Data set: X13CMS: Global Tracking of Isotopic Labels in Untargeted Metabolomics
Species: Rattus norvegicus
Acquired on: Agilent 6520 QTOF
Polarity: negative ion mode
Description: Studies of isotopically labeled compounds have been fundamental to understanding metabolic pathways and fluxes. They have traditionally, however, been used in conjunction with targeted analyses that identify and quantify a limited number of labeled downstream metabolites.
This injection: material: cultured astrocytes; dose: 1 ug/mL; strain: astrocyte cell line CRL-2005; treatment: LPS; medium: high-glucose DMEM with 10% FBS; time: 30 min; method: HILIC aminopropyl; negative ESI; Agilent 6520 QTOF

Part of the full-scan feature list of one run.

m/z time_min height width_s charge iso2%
830.578 2.72 3.4e3 21 1 -
122.973 2.72 2.7e3 20 - -
195.048 2.75 2.3e3 10 - -
174.959 2.77 3.5e3 25 - -
356.100 2.80 7.5e3 24 - -
245.089 2.80 3.9e3 7 - -
211.063 2.81 5.3e3 100 - -
788.533 2.81 2.7e3 23 1 -
301.102 2.81 2.6e3 14 - -
134.972 2.83 6.4e3 133 - -
580.353 2.83 4.3e3 48 - -
127.000 2.83 2.5e3 61 - -
395.265 2.84 3.3e3 22 - -
294.102 2.84 3.0e3 5 - -
695.306 2.84 2.8e3 11 1 -
790.546 2.86 7.9e3 23 - -
582.364 2.86 7.2e3 42 1 -
286.100 2.86 4.2e3 118 - -
842.566 2.86 3.5e3 22 - -
868.577 2.86 3.2e3 16 1 -
866.567 2.86 2.6e3 20 1 -
840.557 2.86 2.6e3 20 1 -
816.564 2.88 8.0e3 21 1 -
791.537 2.88 4.5e3 42 - -
844.591 2.89 7.4e3 24 1 -
257.066 2.89 3.1e3 11 - -
136.989 2.89 2.8e3 77 - -
357.148 2.94 3.3e3 9 - -
717.478 2.94 2.3e3 31 - -
194.938 2.95 3.0e3 95 - -
158.044 2.95 2.8e3 28 - -
171.135 2.95 2.3e3 19 - -
335.187 2.95 2.3e3 8 - -
116.960 2.97 3.2e3 153 - -
287.093 2.97 3.1e3 13 - -
145.033 2.97 2.8e3 7 - -
404.149 2.97 2.6e3 50 - -
540.273 2.98 5.0e3 27 - -
249.041 3.02 2.3e3 17 - -
533.239 3.06 3.4e3 24 - -
287.091 3.09 4.1e3 41 - -
263.044 3.11 3.9e3 9 - -
313.164 3.13 8.7e3 28 - -
251.120 3.13 2.6e3 6 - -
227.066 3.14 6.4e3 32 - -
158.042 3.16 2.5e3 12 - -
519.224 3.17 4.0e3 27 1 -
189.039 3.19 3.2e3 47 - -
294.980 3.19 2.7e3 20 - -
87.008 3.22 9.4e3 49 - -
247.050 3.22 3.8e3 8 - -
290.065 3.25 2.2e3 40 - -
180.058 3.27 2.8e3 58 - -
245.020 3.28 7.0e3 22 - -
147.029 3.28 2.6e3 56 - -
176.982 3.30 5.3e3 83 - -
351.100 3.30 2.7e3 12 - -
156.998 3.33 5.2e3 64 - -
299.146 3.35 3.5e3 33 - -
225.079 3.35 3.5e3 45 - -
221.055 3.35 2.9e3 12 - -
245.078 3.36 1.1e4 44 - -
117.018 3.36 6.6e3 51 - -
311.290 3.38 8.1e3 51 - -
294.103 3.39 2.9e3 70 - -
234.086 3.39 2.8e3 29 - -
305.096 3.41 2.7e3 29 - -
239.073 3.41 2.6e3 58 - -
348.126 3.41 2.3e3 25 - -
270.045 3.42 9.0e3 53 - -
298.152 3.48 9.4e3 27 - -
98.952 3.48 2.6e3 20 - -
245.022 3.53 6.6e3 5 - -
229.033 3.53 2.4e3 34 - -
255.084 3.55 2.3e3 38 - -
153.016 3.56 2.5e3 57 - -
375.128 3.60 2.9e3 57 - -
195.084 3.63 9.2e3 42 1 -
209.066 3.64 8.0e3 59 - -
225.083 3.64 3.4e3 12 - -
99.006 3.66 6.0e3 190 - -
135.062 3.67 8.5e3 67 - -
324.084 3.67 2.6e3 52 - -
234.081 3.67 2.5e3 8 - -
194.986 3.69 7.4e3 45 - -
247.053 3.69 4.7e3 44 - -
491.316 3.69 3.8e3 59 - -
245.081 3.72 4.8e3 15 - -
132.020 3.72 3.9e3 21 - -
297.274 3.75 3.0e3 22 - -
234.085 3.75 2.7e3 11 - -
201.047 3.75 2.5e3 8 - -
351.103 3.78 3.6e3 44 - -
289.109 3.80 2.3e3 15 - -
326.098 3.85 2.4e3 15 - -
327.229 3.86 3.3e3 8 - -
288.103 3.88 4.6e3 50 - -
327.224 3.88 3.6e3 20 - -
145.032 3.88 2.8e3 15 - -
309.276 3.88 2.5e3 43 - -
325.073 3.91 2.7e3 35 - -
389.282 3.91 2.3e3 16 - -
239.075 3.99 2.5e3 14 - -
94.005 4.00 7.0e3 20 - -
495.330 4.03 3.9e3 48 - -
381.246 4.03 3.2e3 51 - -
329.253 4.03 2.8e3 24 - -
253.089 4.05 9.7e3 59 - -
201.030 4.05 4.7e3 12 - -
281.036 4.06 3.2e3 12 - -
281.033 4.08 3.6e3 26 - -
469.341 4.08 2.4e3 44 - -
229.051 4.09 7.6e3 27 - -
251.094 4.09 5.2e3 34 - -
233.050 4.11 6.7e3 22 - -
163.059 4.11 6.0e3 67 - -
247.056 4.11 5.0e3 69 - -
509.344 4.11 3.8e3 52 - -
365.262 4.14 6.0e3 60 - -
244.066 4.14 3.4e3 32 - -
306.055 4.16 9.8e3 38 - -
248.975 4.16 6.1e3 17 - -
305.244 4.16 2.6e3 39 - -
279.037 4.17 7.6e3 38 - -
380.251 4.17 7.4e3 64 - -
269.056 4.17 2.4e3 12 - -
367.243 4.19 4.5e3 49 - -
527.326 4.19 3.1e3 31 - -
188.938 4.21 4.4e3 65 - -
201.041 4.22 3.3e3 8 - -
325.070 4.22 3.0e3 35 - -
303.085 4.24 8.5e3 59 - -
286.270 4.24 3.6e3 38 - -
329.254 4.25 2.8e3 19 - -
406.320 4.27 4.9e3 43 - -
265.044 4.27 4.7e3 30 - -
328.229 4.27 3.7e3 45 - -
449.341 4.27 3.6e3 42 - -
56.996 4.28 7.2e3 70 - -
122.966 4.28 5.4e3 60 - -
163.003 4.28 2.8e3 42 - -
269.054 4.28 2.7e3 9 - -
100.985 4.31 7.6e3 70 - -
166.956 4.31 3.6e3 59 - -
303.230 4.33 5.2e3 41 - -
181.014 4.34 4.0e3 52 - -
189.003 4.34 3.7e3 17 - -
201.045 4.34 3.1e3 13 - -
431.071 4.36 4.3e3 15 - -
226.083 4.39 3.1e3 26 - -
107.048 4.39 2.8e3 12 - -
233.055 4.41 6.2e3 25 - -
225.091 4.41 5.0e3 56 - -
255.028 4.46 3.5e3 69 - -
136.984 4.46 3.0e3 10 - -
211.069 4.52 4.3e3 5 - -
271.227 4.52 4.1e3 31 - -
203.001 4.55 4.1e3 16 - -
137.968 4.56 3.2e3 11 - -
887.551 4.58 3.6e3 56 - -
883.524 4.59 9.1e3 172 - -
157.000 4.59 4.3e3 55 - -
267.230 4.64 9.2e3 43 - -
173.036 4.69 4.7e3 11 - -
223.078 4.69 4.4e3 58 - -
884.527 4.71 5.3e3 162 - -
233.062 4.72 4.7e3 6 - -
481.312 4.77 8.1e3 39 - -
533.449 4.77 4.5e3 19 - -
144.990 4.78 7.9e3 52 - -
407.292 4.83 8.9e3 52 - -
353.215 4.83 5.8e3 37 - -
467.299 4.83 5.4e3 56 - -
258.239 4.85 5.7e3 50 - -
300.197 4.91 5.4e3 46 - -
233.066 4.96 4.1e3 10 - -
118.048 4.97 4.0e3 74 - -
349.231 5.00 5.3e3 52 - -
269.126 5.03 6.5e3 26 - -
449.190 5.05 6.1e3 18 - -
480.265 5.05 5.2e3 20 - -
297.241 5.08 8.2e3 60 - -
225.071 5.08 4.3e3 14 - -
433.278 5.08 3.6e3 22 - -
245.025 5.10 5.4e3 66 - -
233.069 5.11 4.0e3 20 - -
457.272 5.13 7.6e3 58 - -
282.106 5.13 3.4e3 56 - -
417.316 5.13 3.0e3 51 - -
365.261 5.14 3.4e3 39 - -
421.278 5.14 3.0e3 18 - -
380.250 5.14 2.8e3 19 - -
461.305 5.16 3.4e3 46 - -
478.299 5.17 3.6e3 50 - -
477.310 5.19 6.8e3 61 - -
429.222 5.19 2.5e3 19 - -
245.093 5.22 2.6e3 15 - -
451.282 5.22 2.3e3 17 - -
485.303 5.24 4.1e3 33 - -
325.167 5.24 2.7e3 9 - -
182.060 5.24 2.4e3 15 - -
216.034 5.28 5.7e3 79 - -
277.025 5.28 4.1e3 31 - -
249.159 5.28 2.5e3 14 - -
857.508 5.28 2.3e3 38 - -
123.047 5.30 2.4e3 15 - -
286.101 5.32 3.4e3 55 - -
377.273 5.32 3.1e3 17 - -
480.275 5.32 3.0e3 17 - -
239.197 5.33 5.8e3 47 - -
171.026 5.35 6.7e3 84 - -
247.024 5.36 2.4e3 6 - -
294.102 5.36 2.2e3 11 - -
484.175 5.42 2.3e3 22 - -
293.048 5.46 6.1e3 51 - -
68.996 5.46 5.2e3 40 - -
156.065 5.46 4.5e3 29 - -
129.054 5.47 7.5e3 26 - -
96.977 5.47 2.6e3 40 - -
251.096 5.47 2.5e3 26 - -
382.113 5.49 2.6e3 13 - -
298.112 5.50 4.9e3 73 - -
668.218 5.50 2.5e3 32 - -
183.026 5.52 3.6e3 57 - -
108.022 5.53 3.9e3 18 - -
182.065 5.53 3.8e3 7 - -
510.270 5.53 2.8e3 10 - -
87.042 5.55 3.6e3 36 - -
277.135 5.55 2.4e3 19 - -
257.060 5.57 4.3e3 43 - -
476.317 5.58 1.0e4 63 - -
407.288 5.58 6.5e3 5 - -
282.019 5.58 3.7e3 31 - -
133.990 5.58 2.6e3 16 - -
225.183 5.60 5.4e3 49 - -
182.068 5.61 4.2e3 7 - -
481.301 5.61 3.1e3 8 - -
165.018 5.63 2.9e3 36 - -
187.005 5.63 2.7e3 9 - -
60.994 5.64 2.5e3 34 - -
176.090 5.66 6.5e3 64 - -
339.136 5.67 2.6e3 30 - -
172.986 5.67 2.5e3 27 - -
480.280 5.67 2.5e3 17 - -
887.552 5.69 4.4e3 77 - -
262.062 5.72 2.6e3 46 - -
194.053 5.72 2.3e3 35 - -
144.101 5.74 6.6e3 79 - -
859.523 5.74 3.0e3 58 - -
57.976 5.75 8.6e3 20 - -
886.543 5.75 5.6e3 159 - -
510.263 5.75 3.1e3 8 - -
263.086 5.75 3.1e3 13 - -
119.975 5.77 3.7e3 19 - -
382.107 5.77 2.8e3 22 - -
324.162 5.77 2.5e3 8 - -
509.285 5.78 7.7e3 69 - -
273.059 5.78 4.6e3 77 - -
383.105 5.78 2.9e3 12 - -
861.539 5.80 8.3e3 120 - -
269.226 5.82 6.0e3 22 - -
202.068 5.82 3.8e3 64 - -
214.187 5.82 2.3e3 18 - -
269.133 5.83 6.7e3 35 - -
87.042 5.85 4.0e3 8 - -
239.193 5.85 3.7e3 13 - -
510.255 5.85 3.0e3 14 - -
450.159 5.85 3.0e3 6 - -
833.509 5.86 5.2e3 91 - -
385.076 5.86 2.8e3 16 - -
330.171 5.89 2.3e3 28 - -
441.168 5.91 4.9e3 61 - -
196.010 5.91 2.4e3 13 - -
100.040 5.92 1.0e4 90 - -
75.009 5.92 4.4e3 68 - -
333.089 5.92 4.1e3 28 - -
134.045 5.92 2.8e3 23 - -
481.282 5.92 2.5e3 8 - -
221.083 5.94 6.6e3 77 - -
115.038 5.94 5.5e3 41 - -
862.543 5.97 4.0e3 73 - -
358.121 5.97 2.4e3 12 - -
402.155 5.99 4.3e3 25 - -
293.053 5.99 4.1e3 23 - -
449.271 5.99 3.6e3 8 - -
222.093 5.99 3.4e3 50 - -
629.206 6.00 5.7e3 50 - -
383.107 6.00 4.6e3 20 - -
245.032 6.02 3.9e3 15 - -
219.043 6.03 3.9e3 24 - -
177.039 6.03 3.7e3 67 - -
449.269 6.03 3.7e3 37 - -
286.101 6.03 3.0e3 6 - -
142.049 6.05 8.3e3 68 - -
203.052 6.07 8.1e3 31 - -
299.198 6.07 4.5e3 24 - -
244.064 6.08 6.1e3 30 - -
263.081 6.08 3.7e3 13 - -
363.139 6.08 2.8e3 8 - -
407.263 6.11 3.4e3 15 - -
437.301 6.13 8.9e3 91 - -
382.107 6.13 3.3e3 14 - -
401.145 6.14 5.4e3 76 - -
367.062 6.17 9.2e3 23 - -
347.105 6.24 3.8e3 12 - -
263.015 6.25 6.1e3 16 - -
479.300 6.25 5.7e3 12 - -
299.254 6.27 5.3e3 66 - -
291.069 6.30 8.8e3 92 - -
306.966 6.30 6.7e3 14 - -
84.951 6.33 9.0e3 18 - -
43.020 6.41 6.3e3 44 - -
332.129 6.53 8.2e3 18 - -
73.029 6.57 9.0e3 61 - -
251.039 6.57 8.1e3 13 - -
362.132 6.60 7.4e3 36 - -
378.123 6.63 8.5e3 9 - -
545.175 6.66 9.3e3 11 - -
454.138 6.69 1.0e4 22 - -
207.011 7.00 1.0e4 8 - -
861.541 7.04 1.1e4 27 - -
335.105 7.10 8.6e3 30 - -
141.016 7.39 8.5e3 18 - -
63.993 7.41 1.0e4 14 - -
334.092 8.02 1.0e4 11 - -
583.141 8.11 1.1e4 58 - -
457.215 8.32 1.0e4 30 - -
277.153 8.32 9.2e3 28 - -
132.091 8.44 1.0e4 45 - -
153.017 8.49 8.1e3 44 - -
233.091 8.54 7.1e3 55 - -
226.070 8.57 8.1e3 52 - -
224.089 8.57 7.9e3 30 - -
163.045 8.63 1.1e4 22 - -
460.184 8.66 7.9e3 32 - -
401.113 8.77 6.3e3 43 - -
499.288 8.79 6.2e3 52 - -
329.092 8.85 8.9e3 50 - -
389.112 8.85 8.1e3 47 - -
128.071 9.01 4.3e3 39 - -
155.080 9.02 5.0e3 42 - -
510.151 9.02 4.3e3 43 - -
449.132 9.02 3.2e3 28 - -
514.154 9.04 1.0e4 53 - -
382.091 9.07 3.3e3 43 - -
515.154 9.08 4.9e3 33 - -
516.152 9.14 4.7e3 39 - -
637.208 9.16 7.2e3 43 - -
546.177 9.16 3.4e3 42 - -
615.226 9.19 9.0e3 49 - -
347.142 9.22 6.6e3 60 - -
146.081 9.26 9.5e3 82 - -
110.976 9.27 4.7e3 65 - -
616.229 9.27 4.0e3 28 - -
328.077 9.27 3.7e3 38 - -
638.211 9.27 2.9e3 16 - -
696.213 9.27 2.7e3 15 - -
459.148 9.29 2.6e3 18 - -
547.186 9.30 2.5e3 21 - -
519.187 9.33 6.1e3 49 - -
681.227 9.36 4.4e3 39 - -
226.073 9.38 4.6e3 37 - -
520.174 9.38 3.2e3 24 - -
348.108 9.43 4.5e3 94 - -
209.068 9.46 2.5e3 11 - -
295.162 9.47 3.6e3 27 - -
378.147 9.47 2.9e3 32 - -
306.094 9.49 9.5e3 93 - -
409.207 9.49 4.3e3 68 - -
276.084 9.51 8.2e3 93 - -
387.138 9.51 5.3e3 69 - -
391.128 9.51 3.5e3 24 - -
157.121 9.51 2.7e3 25 - -
118.066 9.54 3.7e3 15 - -
171.023 9.62 7.5e3 65 - -
269.143 9.62 3.5e3 68 - -
370.104 9.62 3.3e3 39 - -
554.176 9.63 2.4e3 8 - -
373.058 9.65 7.0e3 55 - -
91.054 9.65 3.6e3 81 - -
259.072 9.69 6.7e3 51 - -
389.035 9.69 2.9e3 15 - -
368.115 9.69 2.8e3 27 - -
558.117 9.71 6.3e3 49 - -
245.095 9.72 4.9e3 76 - -
353.134 9.74 4.7e3 72 - -
261.982 9.76 6.6e3 46 - -
387.036 9.76 2.9e3 13 - -
553.174 9.79 6.2e3 73 - -
393.036 9.80 2.6e3 16 - -
167.066 9.82 3.3e3 7 - -
367.110 9.85 9.8e3 78 - -
433.133 9.88 9.4e3 70 - -
539.191 9.88 5.0e3 50 - -
103.054 9.90 9.4e3 74 - -
445.133 9.90 6.0e3 70 - -
554.171 9.93 3.3e3 60 - -
394.135 9.93 2.6e3 28 - -
434.135 9.94 2.7e3 42 - -
281.148 9.99 8.2e3 54 - -
